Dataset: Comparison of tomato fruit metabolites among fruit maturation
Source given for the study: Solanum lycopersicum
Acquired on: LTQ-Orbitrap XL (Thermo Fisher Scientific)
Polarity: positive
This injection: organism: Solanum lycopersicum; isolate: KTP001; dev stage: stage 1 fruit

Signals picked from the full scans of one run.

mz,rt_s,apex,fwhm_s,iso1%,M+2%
384.059,363,4.3e4,16,-,-
137.132,363,3.5e4,19,-,-
578.465,365,3.3e4,26,-,-
183.065,367,3.4e4,14,-,-
436.342,369,6.9e4,258,-,-
199.284,372,6.9e4,14,-,-
578.227,376,3.5e4,15,-,-
346.132,377,4.2e4,24,-,-
222.160,379,7.1e4,12,-,-
199.287,379,6.6e4,12,-,-
121.122,381,1.9e5,253,-,-
329.327,381,7.2e4,16,-,-
327.088,381,6.1e4,26,-,-
156.654,382,1.6e5,14,20,-
148.141,382,1.1e5,10,-,-
293.150,382,4.9e4,17,-,-
165.167,384,9.8e4,16,20,-
578.353,384,3.3e4,9,-,-
127.039,386,2.6e5,63,-,-
327.080,388,5.3e4,10,-,-
327.074,391,4.3e4,16,-,-
578.022,395,3.3e4,8,-,-
578.139,396,3.4e4,35,-,-
405.175,398,6.3e4,25,-,-
248.186,398,5.1e4,18,-,-
578.073,398,4.7e4,16,-,-
417.242,399,8.1e4,25,-,-
199.291,399,5.8e4,9,-,-
578.219,399,3.7e4,8,-,-
578.158,399,3.4e4,16,-,-
190.042,399,3.3e4,55,-,-
199.287,401,6.5e4,34,-,-
565.276,404,3.6e4,17,31,-
199.290,407,5.9e4,6,-,-
578.434,407,4.3e4,6,-,-
578.311,407,3.5e4,9,-,-
578.279,408,4.6e4,12,-,-
578.323,408,3.7e4,12,-,-
207.102,410,1.2e5,23,13,-
243.123,410,7.1e4,48,-,-
